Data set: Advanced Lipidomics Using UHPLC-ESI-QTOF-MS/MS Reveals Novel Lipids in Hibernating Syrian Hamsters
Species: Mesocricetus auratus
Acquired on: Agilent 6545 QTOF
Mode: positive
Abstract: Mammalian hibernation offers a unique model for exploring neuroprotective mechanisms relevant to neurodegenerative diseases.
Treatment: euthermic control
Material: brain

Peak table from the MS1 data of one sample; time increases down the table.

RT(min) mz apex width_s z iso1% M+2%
8.96 850.494 3.2e3 8 1 50 -
8.96 116.144 8.3e2 124 - - -
8.96 762.481 7.7e2 9 - - -
8.96 279.093 7.4e2 77 - - -
8.98 730.537 2.1e3 12 1 43 -
8.98 138.128 1.8e3 108 - - -
8.98 576.474 1.8e3 9 1 42 -
8.98 956.438 1.8e3 8 1 54 -
8.98 810.484 1.6e3 6 1 58 -
8.98 794.593 1.1e3 9 - - -
8.98 876.492 1.0e3 4 - - -
8.98 853.469 8.5e2 7 - - -
8.98 866.482 7.7e2 8 - - -
8.98 948.492 7.0e2 6 - - -
8.99 1448.045 1.1e3 8 1 88 -
8.99 744.491 9.0e2 12 - - -
9.01 605.548 1.9e3 15 - - -
9.01 463.316 8.7e2 102 - - -
9.01 655.564 6.9e2 9 - - -
9.03 828.661 2.5e3 8 1 37 -
9.03 742.575 1.9e3 13 1 55 -
9.03 896.647 1.5e3 7 1 59 -
9.03 850.640 1.4e3 19 - - -
9.03 800.628 8.7e2 9 - - -
9.03 810.701 8.0e2 22 - - -
9.04 830.638 3.7e3 7 1 49 16
9.04 639.613 1.7e3 16 - - -
9.04 774.585 1.6e3 8 2 47 -
9.04 776.626 1.6e3 8 1 47 -
9.04 857.572 1.4e3 9 1 51 -
9.04 601.474 7.9e2 128 - - -
9.04 761.040 7.1e2 6 2 82 -
9.06 861.584 4.0e3 7 - - -
9.06 795.576 3.4e3 6 - - -
9.06 1455.124 1.9e3 6 1 89 46
9.06 941.536 1.6e3 8 1 61 -
9.06 851.558 1.2e3 6 - - -
9.06 889.563 9.0e2 5 - - -
9.06 860.587 8.9e2 9 - - -
9.06 899.544 8.8e2 8 1 72 -
9.06 850.606 8.5e2 8 - - -
9.06 1477.106 7.4e2 6 1 115 -
9.06 208.133 7.0e2 70 - - -
9.08 775.567 3.3e3 7 - - -
9.08 806.566 2.0e3 10 1 55 -
9.08 811.546 1.7e3 8 - - -
9.08 847.562 1.5e3 6 2 88 -
9.08 917.593 1.5e3 9 1 67 -
9.08 933.587 1.2e3 9 - - -
9.08 1119.388 1.1e3 6 2 68 -
9.08 826.563 9.9e2 6 2 72 -
9.08 893.544 7.6e2 6 - - -
9.09 1484.185 5.3e3 6 1 105 49
9.09 848.685 7.9e2 5 - - -
9.11 1120.371 1.7e3 7 2 144 -
9.11 1458.088 1.7e3 8 1 109 46
9.13 849.046 1.5e3 12 2 114 -
9.13 776.065 1.0e3 7 - - -
9.14 796.633 4.9e3 15 - - -
9.14 1121.854 3.5e3 7 2 130 -
9.14 797.548 1.8e3 13 - - -
9.14 1503.122 1.2e3 10 1 81 51
9.14 843.583 7.5e2 13 - - -
9.14 1519.146 7.4e2 5 - - -
9.16 850.528 2.2e3 10 1 50 -
9.16 1481.139 1.6e3 10 1 102 53
9.16 184.073 1.3e3 35 - - -
9.16 1489.636 9.8e2 6 - - -
9.16 1215.822 8.8e2 7 2 97 -
9.16 1194.826 8.2e2 8 2 106 -
9.18 1123.337 4.5e3 8 2 129 -
9.18 600.324 3.2e3 32 1 38 -
9.18 851.648 2.9e3 11 1 80 -
9.18 808.652 2.5e3 11 1 51 -
9.18 920.557 1.7e3 16 1 58 -
9.18 903.518 1.4e3 16 - - -
9.18 1490.617 1.3e3 8 1 62 -
9.18 854.533 1.2e3 15 1 66 -
9.18 1575.129 1.0e3 8 - - -
9.18 1141.333 8.8e2 7 2 82 -
9.18 1498.606 8.5e2 5 2 130 -
9.18 798.054 7.4e2 7 - - -
9.18 1164.838 7.1e2 7 - - -
9.19 1506.086 5.1e3 10 1 107 60
9.19 1528.068 3.6e3 10 1 105 60
9.19 745.563 3.0e3 6 2 88 -
9.19 796.541 2.9e3 15 - - -
9.19 884.538 1.3e3 20 1 58 -
9.19 1142.313 1.0e3 9 2 149 -
9.19 1509.594 8.9e2 6 - - -
9.19 906.525 7.2e2 18 - - -
9.21 841.529 6.9e3 14 1 47 15
9.21 862.557 4.2e3 14 1 79 -
9.21 1545.164 4.1e3 9 1 50 20
9.21 814.512 3.4e3 11 1 49 43
9.21 851.028 2.3e3 10 1 23 -
9.21 944.500 1.9e3 15 1 57 -
9.21 541.307 1.7e3 33 - - -
9.21 936.552 1.3e3 14 1 55 -
9.21 854.537 1.3e3 12 - - -
9.21 892.525 1.0e3 15 1 80 -
9.21 1217.312 8.8e2 11 2 106 -
9.21 1163.313 8.3e2 8 2 105 -
9.21 1566.139 8.2e2 9 1 110 -
9.21 1195.827 7.7e2 11 2 101 -
9.21 1161.800 7.3e2 6 2 104 -
9.21 1236.289 6.8e2 5 2 123 -
9.23 902.510 2.7e3 15 - - -
9.23 1526.147 1.7e3 8 1 93 61
9.23 1501.084 1.2e3 11 1 71 -
9.23 778.048 1.2e3 11 - - -
9.23 788.499 1.1e3 10 1 47 -
9.23 880.527 8.1e2 14 1 58 -
9.23 878.537 7.5e2 21 - - -
9.24 770.612 3.3e3 12 1 54 -
9.24 876.509 2.4e3 12 1 57 -
9.24 798.600 9.5e2 18 - - -
9.24 100.076 7.9e2 13 - - -
9.26 764.542 8.2e2 12 - - -
9.26 898.627 8.1e2 14 - - -
9.26 1546.096 8.0e2 8 1 70 -
9.26 904.520 7.8e2 14 - - -
9.28 828.667 2.1e3 8 1 52 -
9.28 409.321 1.0e3 8 - - -
9.28 572.453 7.5e2 11 - - -
9.28 443.305 7.3e2 6 - - -
9.29 779.609 1.2e3 10 - - -
9.29 938.511 9.0e2 13 - - -
9.29 1524.117 8.9e2 7 1 104 -
9.29 914.582 8.1e2 11 - - -
9.29 429.290 7.8e2 9 - - -
9.29 461.286 7.8e2 10 - - -
9.29 423.337 6.9e2 6 - - -
9.31 856.506 1.9e3 10 1 66 -
9.31 778.612 1.4e3 12 - - -
9.31 797.634 1.1e3 22 - - -
9.31 807.067 1.0e3 7 - - -
9.31 864.037 9.2e2 6 - - -
9.31 1590.135 8.4e2 11 1 103 71
9.31 615.486 8.1e2 9 - - -
9.31 720.555 7.9e2 9 - - -
9.33 770.061 5.8e3 8 1 20 -
9.33 834.524 4.9e3 6 - - -
9.33 1568.160 4.1e3 7 1 102 67
9.33 748.525 1.9e3 9 1 53 -
9.33 848.611 1.8e3 12 1 55 -
9.33 1532.103 1.5e3 10 1 83 51
9.33 941.558 9.6e2 6 1 67 -
9.33 1186.829 8.2e2 4 - - -
9.33 732.550 6.8e2 9 - - -
9.34 766.560 5.0e3 9 1 49 -
9.34 1516.127 4.5e3 9 1 100 45
9.34 626.340 1.2e3 18 - - -
9.34 1584.157 9.9e2 8 1 89 -
9.34 964.577 8.4e2 8 - - -
9.34 568.334 8.1e2 7 - - -
9.34 914.542 8.1e2 6 - - -
9.34 1492.185 8.1e2 9 - - -
9.34 896.568 7.5e2 4 - - -
9.34 770.506 7.0e2 6 - - -
9.36 872.556 3.0e3 10 1 57 22
9.36 938.585 2.0e3 8 1 52 -
9.36 1149.348 1.4e3 9 2 147 -
9.36 602.491 1.2e3 10 - - -
9.36 1554.089 1.0e3 6 1 87 -
9.36 1668.189 8.3e2 6 1 127 80
9.39 1616.155 3.5e3 10 1 106 61
9.39 566.319 2.8e3 15 1 21 -
9.41 1346.093 2.2e3 12 1 105 45
9.41 1199.349 2.0e3 9 2 136 -
9.41 760.069 9.7e2 6 - - -
9.41 963.571 9.2e2 18 - - -
9.41 1526.653 7.0e2 6 - - -
9.43 1188.334 1.2e3 17 2 160 -
9.43 1625.143 7.1e2 12 - - -
9.43 1596.640 7.0e2 7 - - -
9.44 1191.336 8.6e2 14 2 117 -
9.44 1579.132 7.3e2 10 2 171 -
9.46 692.522 1.7e3 12 1 37 -
9.46 877.544 1.7e3 16 - - -
9.46 1256.331 1.6e3 12 - - -
9.46 1580.630 9.2e2 10 - - -
9.46 1182.352 8.5e2 7 2 119 -
9.48 877.664 4.4e3 16 1 54 17
9.48 771.577 4.3e3 15 2 93 -
9.48 1550.132 3.5e3 14 1 105 -
9.48 1572.116 2.0e3 16 1 94 -
9.48 1235.335 1.9e3 11 2 112 -
9.48 1203.354 1.5e3 10 2 106 -
9.48 880.550 1.5e3 18 - - -
9.48 1580.130 1.3e3 12 1 66 -
9.48 759.866 9.6e2 12 - - -
9.48 1211.349 7.0e2 11 2 151 -
9.49 1558.119 1.6e3 11 1 81 48
9.49 1189.334 1.5e3 19 - - -
9.49 1551.621 1.3e3 11 1 116 90
9.49 1624.140 8.2e2 10 - - -
9.49 1568.124 7.9e2 4 2 133 -
9.49 1636.116 7.6e2 9 2 165 -
9.51 1256.831 2.3e3 12 2 81 -
